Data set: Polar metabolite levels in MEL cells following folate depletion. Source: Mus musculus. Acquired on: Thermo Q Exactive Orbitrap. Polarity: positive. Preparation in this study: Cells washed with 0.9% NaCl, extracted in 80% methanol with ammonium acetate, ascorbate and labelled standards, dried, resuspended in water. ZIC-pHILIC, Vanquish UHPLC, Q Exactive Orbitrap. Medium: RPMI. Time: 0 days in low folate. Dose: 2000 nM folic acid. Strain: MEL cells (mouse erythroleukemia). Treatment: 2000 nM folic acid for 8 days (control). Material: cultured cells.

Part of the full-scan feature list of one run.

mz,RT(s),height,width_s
132.102,361,2.4e7,20
130.050,361,2.4e6,7
116.071,361,1.4e6,19
144.982,361,9.5e5,13
92.110,363,1.0e6,20
118.086,366,1.0e7,30
133.105,366,1.4e6,10
115.123,366,1.3e6,6
156.072,376,6.8e6,9
150.058,376,6.1e6,9
138.048,376,1.3e6,9
74.096,379,1.6e6,17
192.050,380,1.4e6,30
156.072,383,1.3e7,7
216.134,383,1.3e6,19
150.058,384,1.1e7,16
138.048,384,2.5e6,17
205.097,384,2.4e6,19
188.070,384,1.2e6,19
204.086,396,3.4e6,20
267.155,397,3.1e6,19
222.097,397,2.8e6,19
244.079,397,1.1e6,19
186.076,397,1.0e6,22
224.113,403,8.3e5,16
152.057,405,1.8e6,6
115.123,408,1.6e6,67
152.057,413,3.3e6,13
74.096,416,2.0e6,51
158.165,416,8.1e5,371
184.181,418,1.5e6,263
181.028,423,1.4e6,31
188.176,425,2.7e6,220
219.097,425,2.4e6,12
146.165,425,1.3e6,29
140.002,425,1.2e6,31
130.050,428,1.1e6,7
205.118,430,6.4e6,9
189.087,430,4.9e6,9
139.050,430,4.6e6,9
205.082,430,2.5e6,9
194.048,432,2.9e6,14
187.108,432,2.5e6,11
352.123,432,1.5e6,8
190.107,432,1.4e6,9
165.066,432,1.1e6,9
124.100,435,6.9e6,11
166.072,435,2.2e6,11
282.083,435,9.9e5,8
77.091,435,9.5e5,11
171.113,437,2.1e6,406
139.123,437,1.9e6,376
113.107,437,1.8e6,14
240.109,441,1.6e6,18
241.117,441,8.9e5,21
122.084,444,4.7e7,11
116.066,444,3.6e6,14
116.074,444,3.3e6,11
116.065,444,1.5e6,16
116.029,444,1.0e6,16
116.071,446,7.0e8,16
117.074,446,4.3e7,16
70.065,446,1.5e7,16
121.081,446,1.7e6,16
75.076,446,1.1e6,16
327.158,446,9.1e5,18
116.075,448,5.1e6,16
117.068,448,2.7e6,16
241.154,448,2.4e6,21
231.134,448,2.1e6,18
138.053,448,9.3e5,18
74.096,453,1.8e6,23
152.047,453,1.3e6,223
182.081,460,2.5e7,16
165.055,460,3.7e6,16
136.076,460,2.1e6,16
174.085,460,1.8e6,16
188.101,460,1.1e6,16
191.105,460,9.4e5,16
192.108,462,1.6e7,16
122.081,462,1.2e7,14
145.099,462,1.5e6,16
206.102,464,4.2e6,21
162.112,474,1.1e7,16
144.982,474,1.6e6,142
810.132,478,2.0e6,16
173.092,487,2.9e6,9
166.053,497,1.5e6,14
306.129,499,1.9e7,14
204.087,504,1.5e6,14
344.091,505,3.7e6,12
247.057,508,1.4e7,12
269.039,508,1.5e6,12
292.115,508,9.9e5,9
390.114,509,3.0e6,15
247.140,513,6.3e6,14
237.108,513,6.2e6,14
383.399,514,1.2e6,14
212.095,515,2.1e7,25
238.092,515,2.9e6,9
255.118,515,2.6e6,7
253.103,515,1.7e6,8
232.042,515,1.3e6,9
338.341,516,1.7e6,25
254.069,516,9.3e5,10
174.040,517,1.2e7,23
210.061,517,1.1e7,23
192.050,517,8.7e6,23
201.016,517,2.0e6,14
225.071,517,1.6e6,25
209.077,517,1.5e6,25
146.045,517,1.4e6,23
190.034,517,9.9e5,23
156.029,517,8.6e5,23
208.045,520,1.0e6,23
228.071,522,8.6e5,20
177.043,524,1.7e6,20
274.092,524,1.4e6,15
74.096,527,2.1e6,71
179.040,527,1.6e6,20
287.043,527,1.3e6,19
302.070,527,1.1e6,14
283.049,529,1.1e6,19
713.066,531,1.4e7,18
711.069,531,1.2e7,20
198.097,531,9.1e6,16
441.162,531,6.4e6,18
717.060,531,6.0e6,18
709.072,531,5.8e6,18
338.050,531,4.0e6,19
446.053,531,2.8e6,14
180.086,531,2.8e6,11
86.060,531,2.1e6,7
285.047,531,1.8e6,19
310.112,531,1.8e6,9
707.074,531,1.6e6,18
342.044,531,1.3e6,18
380.111,531,1.1e6,10
721.054,531,9.0e5,18
393.050,531,8.9e5,18
102.055,531,8.7e5,11
497.059,532,1.1e6,14
120.065,533,1.2e7,11
125.076,533,3.8e6,14
340.047,533,3.6e6,19
719.057,533,2.5e6,20
336.053,533,2.4e6,18
444.056,533,2.2e6,12
130.050,533,1.8e6,20
448.049,533,1.8e6,15
391.053,533,1.4e6,8
258.250,533,1.1e6,9
442.059,533,8.3e5,18
156.077,536,2.2e7,18
165.088,536,1.7e7,18
258.121,536,6.7e6,10
258.128,536,3.1e6,11
257.998,536,2.3e6,9
258.218,536,1.8e6,15
258.136,536,1.4e6,11
118.079,536,1.3e6,16
501.053,536,1.3e6,14
203.053,536,1.3e6,11
110.071,536,1.1e6,14
258.079,536,1.0e6,11
71.073,536,8.3e5,16
261.167,537,8.3e5,14
258.110,538,1.5e9,12
132.065,538,1.5e8,18
90.055,538,7.5e6,7
86.060,538,5.3e6,14
104.107,538,4.8e6,14
259.107,538,4.5e6,14
440.060,538,4.2e6,11
125.000,538,3.8e6,16
184.073,538,3.4e6,14
283.109,538,3.2e6,12
114.055,538,2.9e6,18
305.083,538,1.9e6,6
251.124,538,1.3e6,10
304.586,538,1.2e6,6
98.984,538,1.1e6,14
439.064,538,8.9e5,8
362.083,539,2.4e7,9
336.087,539,1.2e7,8
261.604,539,3.6e6,7
458.123,539,1.7e6,7
445.162,539,1.7e6,7
344.072,539,1.1e6,7
284.106,540,1.2e7,11
262.102,540,1.2e7,7
515.212,540,8.9e6,7
446.158,540,7.9e6,6
361.087,540,6.7e6,9
296.065,540,4.6e6,9
397.153,540,4.4e6,6
537.195,540,4.3e6,8
523.198,540,2.8e6,6
258.132,540,1.6e6,10
258.245,540,1.3e6,12
